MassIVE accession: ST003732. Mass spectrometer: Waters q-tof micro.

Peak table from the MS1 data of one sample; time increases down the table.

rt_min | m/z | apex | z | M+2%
7.29 | 896.760 | 1.5e3 | - | -
7.30 | 847.683 | 4.1e3 | 1 | 14
7.30 | 873.687 | 3.1e3 | - | -
7.30 | 1028.797 | 2.1e3 | 1 | -
7.30 | 920.779 | 2.8e3 | - | -
7.30 | 949.726 | 1.8e3 | - | -
7.30 | 722.508 | 1.5e3 | - | -
7.30 | 843.726 | 4.0e3 | - | -
7.30 | 863.654 | 3.5e3 | 1 | -
7.30 | 978.788 | 3.0e3 | - | -
7.30 | 945.775 | 2.5e3 | - | -
7.30 | 883.747 | 1.7e3 | - | -
7.30 | 898.632 | 1.3e3 | - | -
7.30 | 919.773 | 1.3e3 | - | -
7.31 | 965.700 | 2.0e3 | - | -
7.31 | 724.683 | 1.5e3 | 1 | -
7.32 | 816.708 | 5.8e3 | 1 | 20
7.32 | 837.639 | 3.9e3 | 1 | 37
7.32 | 844.733 | 2.1e3 | - | -
7.32 | 979.793 | 2.0e3 | - | -
7.32 | 946.777 | 1.4e3 | - | -
7.32 | 821.663 | 2.8e3 | 1 | -
7.32 | 857.733 | 2.1e3 | 1 | -
7.32 | 1054.822 | 1.7e3 | 1 | -
7.32 | 899.709 | 2.9e3 | - | -
7.32 | 916.690 | 1.6e3 | - | -
7.33 | 873.694 | 2.5e3 | 1 | -
7.33 | 1058.854 | 8.3e3 | 1 | 25
7.33 | 926.741 | 1.5e3 | - | -
7.34 | 900.717 | 1.8e3 | - | -
7.34 | 889.670 | 2.9e3 | - | -
7.34 | 924.741 | 3.2e3 | - | -
7.35 | 925.731 | 3.5e3 | - | -
7.35 | 950.760 | 2.4e3 | - | -
7.35 | 708.516 | 1.8e3 | - | -
7.35 | 890.672 | 1.6e3 | - | -
7.35 | 834.734 | 3.6e3 | - | -
7.35 | 916.679 | 2.0e3 | - | -
7.36 | 941.704 | 2.9e3 | 1 | 25
7.36 | 1017.733 | 3.1e3 | 1 | -
7.36 | 1002.759 | 1.9e3 | - | -
7.37 | 1002.774 | 2.2e3 | - | -
7.37 | 996.804 | 3.9e3 | 1 | -
7.37 | 922.776 | 2.0e3 | - | -
7.37 | 840.643 | 1.8e3 | - | -
7.37 | 158.964 | 1.5e3 | - | -
7.37 | 813.638 | 1.1e4 | 1 | 26
7.37 | 863.702 | 1.4e3 | 1 | -
7.38 | 833.728 | 7.8e3 | - | -
7.38 | 1001.751 | 1.9e3 | - | -
7.38 | 862.709 | 1.7e3 | - | -
7.38 | 1012.819 | 1.5e3 | - | -
7.38 | 991.717 | 4.8e3 | 1 | 46
7.38 | 970.788 | 8.8e3 | 1 | -
7.38 | 922.788 | 1.6e3 | - | -
7.39 | 807.719 | 1.0e4 | 1 | 18
7.39 | 975.742 | 3.5e3 | 1 | -
7.39 | 721.506 | 3.4e3 | 1 | -
7.39 | 1011.813 | 2.2e3 | - | -
7.39 | 1084.867 | 3.5e3 | 1 | 21
7.39 | 992.721 | 3.3e3 | 1 | -
7.39 | 965.696 | 2.3e3 | - | -
7.39 | 799.674 | 1.5e3 | - | -
7.39 | 926.720 | 1.3e3 | - | -
7.39 | 821.744 | 2.5e3 | 1 | -
7.40 | 945.775 | 4.2e3 | - | -
7.40 | 708.513 | 1.5e3 | - | -
7.40 | 975.786 | 1.4e3 | - | -
7.40 | 842.721 | 1.8e3 | 1 | -
7.40 | 985.786 | 1.5e3 | - | -
7.40 | 467.407 | 1.4e3 | - | -
7.40 | 745.633 | 7.2e3 | 1 | 15
7.40 | 1068.353 | 4.0e3 | - | -
7.40 | 965.701 | 3.5e3 | - | -
7.40 | 949.716 | 2.5e3 | - | -
7.41 | 761.607 | 7.4e3 | 1 | 21
7.41 | 944.772 | 7.4e3 | - | -
7.41 | 1069.351 | 4.7e3 | 1 | 50
7.41 | 781.702 | 3.3e3 | 1 | 17
7.41 | 631.470 | 1.4e3 | - | -
7.41 | 859.749 | 3.2e3 | 1 | -
7.41 | 769.706 | 3.0e3 | - | -
7.42 | 839.653 | 5.0e3 | 1 | 23
7.42 | 823.679 | 4.0e3 | 1 | -
7.42 | 985.802 | 1.5e3 | 1 | -
7.43 | 846.753 | 4.4e3 | 1 | 22
7.43 | 1020.837 | 2.9e3 | 1 | 47
7.43 | 808.716 | 1.9e3 | - | -
7.44 | 994.820 | 3.3e3 | 1 | -
7.44 | 1059.857 | 1.4e3 | - | -
7.44 | 875.706 | 3.4e3 | - | -
7.44 | 859.749 | 3.1e3 | - | -
7.44 | 603.533 | 2.6e3 | - | -
7.44 | 547.469 | 2.1e3 | 1 | -
7.44 | 964.781 | 1.9e3 | 1 | -
7.44 | 882.759 | 1.8e3 | - | -
7.44 | 631.468 | 2.1e3 | - | -
7.45 | 1056.838 | 7.2e3 | 1 | -
7.45 | 924.771 | 1.6e3 | - | -
7.45 | 856.742 | 1.5e3 | - | -
7.46 | 941.701 | 8.2e3 | 1 | -
7.46 | 845.742 | 8.1e3 | 1 | -
7.46 | 961.798 | 5.7e3 | 1 | -
7.46 | 885.765 | 3.6e3 | - | -
7.46 | 912.774 | 2.5e3 | - | -
7.46 | 631.473 | 2.2e3 | - | -
7.46 | 925.728 | 7.7e3 | - | -
7.46 | 850.702 | 2.8e3 | - | -
7.46 | 602.523 | 2.1e3 | - | -
7.46 | 865.669 | 4.7e3 | - | -
7.46 | 873.768 | 2.1e3 | - | -
7.46 | 994.803 | 1.6e3 | 1 | -
7.47 | 547.479 | 1.9e3 | - | -
7.47 | 847.745 | 2.2e3 | 1 | -
7.47 | 549.488 | 2.0e3 | - | -
7.47 | 915.687 | 8.9e3 | 1 | -
7.47 | 899.714 | 7.5e3 | 1 | -
7.47 | 940.805 | 2.2e3 | - | -
7.48 | 917.697 | 4.9e3 | - | -
7.48 | 601.519 | 4.6e3 | - | -
7.48 | 866.672 | 2.6e3 | 1 | -
7.48 | 935.784 | 7.0e3 | 1 | -
7.48 | 869.741 | 5.5e3 | - | -
7.48 | 840.655 | 2.4e3 | - | -
7.48 | 577.513 | 1.6e3 | - | -
7.48 | 780.704 | 2.2e3 | - | -
7.48 | 970.795 | 2.0e3 | - | -
7.48 | 1019.751 | 1.7e3 | 1 | -
7.48 | 1003.771 | 1.3e3 | 1 | -
7.49 | 868.740 | 8.1e3 | 1 | -
7.49 | 898.774 | 4.0e3 | - | -
7.49 | 889.671 | 4.0e3 | 1 | -
7.49 | 909.767 | 3.6e3 | 1 | -
7.49 | 873.690 | 2.8e3 | 1 | -
7.49 | 993.731 | 5.2e3 | 1 | -
7.49 | 937.795 | 3.7e3 | 1 | -
7.49 | 873.697 | 3.2e3 | 1 | -
7.49 | 1000.838 | 2.8e3 | - | -
7.49 | 813.643 | 1.7e3 | - | -
7.49 | 914.793 | 4.3e3 | 1 | -
7.49 | 754.693 | 2.3e3 | - | -
7.49 | 790.559 | 2.2e3 | - | -
7.50 | 891.683 | 5.8e3 | 1 | -
7.50 | 987.815 | 4.8e3 | - | -
7.50 | 1013.829 | 3.3e3 | 1 | 28
7.50 | 970.781 | 2.2e3 | 1 | -
7.50 | 1024.834 | 1.5e3 | - | -
7.50 | 729.636 | 1.4e3 | 1 | -
7.50 | 911.781 | 4.4e3 | - | -
7.50 | 978.763 | 3.9e3 | - | -
7.50 | 916.776 | 3.2e3 | 1 | -
7.50 | 936.803 | 1.9e3 | - | -
7.50 | 1007.820 | 1.6e3 | - | -
7.51 | 972.802 | 1.0e4 | 1 | 53
7.51 | 967.716 | 7.3e3 | 1 | 44
7.51 | 926.730 | 5.5e3 | - | -
7.51 | 708.510 | 1.7e3 | - | -
7.51 | 918.702 | 2.7e3 | 1 | -
7.51 | 912.784 | 2.7e3 | 1 | -
7.51 | 979.756 | 1.5e3 | - | -
7.52 | 988.817 | 3.6e3 | 1 | -
7.52 | 943.712 | 3.4e3 | 1 | -
7.52 | 886.771 | 2.5e3 | 1 | 21
7.52 | 963.808 | 2.3e3 | 1 | -
7.52 | 893.689 | 1.7e3 | - | -
7.52 | 951.742 | 7.5e3 | 1 | 28
7.52 | 977.758 | 3.7e3 | - | -
7.52 | 975.815 | 2.7e3 | 1 | -
7.52 | 899.781 | 2.2e3 | - | -
7.52 | 1058.850 | 4.2e3 | 1 | -
7.53 | 875.711 | 6.8e3 | 1 | 19
7.53 | 936.782 | 1.9e3 | - | -
7.53 | 822.741 | 1.5e3 | - | -
7.53 | 937.826 | 1.4e3 | - | -
7.53 | 926.800 | 1.3e3 | - | -
7.53 | 693.559 | 2.4e3 | - | -
7.53 | 709.526 | 2.1e3 | 1 | -
7.53 | 873.765 | 2.0e3 | - | -
7.53 | 914.783 | 2.0e3 | - | -
7.53 | 801.636 | 2.0e3 | 1 | -
7.53 | 812.676 | 1.3e3 | - | -
7.53 | 849.696 | 6.1e3 | 1 | 18
7.53 | 807.725 | 3.5e3 | 1 | 20
7.53 | 688.604 | 2.5e3 | 1 | -
7.53 | 995.738 | 1.4e3 | - | -
7.54 | 664.454 | 2.2e3 | - | -
7.54 | 722.512 | 1.4e3 | - | -
7.54 | 888.781 | 3.2e3 | - | -
7.54 | 811.676 | 3.0e3 | - | -
7.54 | 839.666 | 1.8e3 | - | -
7.54 | 834.756 | 1.4e3 | - | -
7.54 | 951.823 | 1.4e3 | - | -
7.54 | 780.708 | 7.5e3 | 1 | 26
7.54 | 785.664 | 4.0e3 | 1 | 17
7.54 | 944.736 | 1.8e3 | - | -
7.55 | 806.724 | 5.5e3 | - | -
7.55 | 1060.858 | 1.5e3 | - | -
7.55 | 928.744 | 3.4e3 | - | -
7.55 | 954.765 | 1.3e3 | - | -
7.56 | 901.726 | 6.5e3 | 1 | 28
